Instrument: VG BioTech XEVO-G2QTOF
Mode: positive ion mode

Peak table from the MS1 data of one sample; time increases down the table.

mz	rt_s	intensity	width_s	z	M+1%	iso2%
835.275	298	3.8e2	3	-	-	-
620.258	298	3.0e2	3	1	51	-
130.008	298	2.3e2	2	-	-	-
630.261	298	2.3e2	2	-	-	-
197.120	298	1.2e2	2	-	-	-
186.955	298	3.9e2	7	-	-	-
620.246	298	2.4e2	4	-	-	-
89.506	298	1.9e2	7	-	-	-
529.210	298	1.6e2	1	-	-	-
169.122	298	1.8e2	2	-	-	-
631.288	298	1.5e2	3	-	-	-
147.936	299	1.2e2	3	-	-	-
171.990	299	3.1e2	2	-	-	-
199.986	299	2.0e2	2	-	-	-
153.129	299	1.9e2	2	-	-	-
141.960	299	1.3e2	3	-	-	-
631.270	299	1.7e2	2	-	-	-
182.961	299	1.4e2	1	-	-	-
139.991	299	1.4e2	2	-	-	-
685.816	299	1.3e2	3	-	-	-
186.981	299	1.2e2	2	-	-	-
195.134	300	1.9e2	2	-	-	-
143.037	300	1.5e2	2	-	-	-
186.984	300	1.1e2	2	-	-	-
778.261	300	1.3e2	1	-	-	-
112.521	300	1.3e2	2	-	-	-
139.110	300	1.2e2	2	-	-	-
184.982	300	1.7e2	3	-	-	-
648.224	300	1.7e2	3	-	-	-
805.293	301	2.3e2	2	-	-	-
197.116	301	1.1e2	5	-	-	-
188.961	301	1.4e2	4	-	-	-
777.243	301	1.4e2	4	-	-	-
182.985	301	2.6e2	7	-	-	-
147.930	301	1.7e2	8	-	-	-
155.106	301	1.1e2	7	-	-	-
171.148	301	1.1e2	12	-	-	-
169.979	303	4.0e2	3	-	-	-
449.113	303	2.4e2	5	-	-	-
112.021	303	2.1e2	4	-	-	-
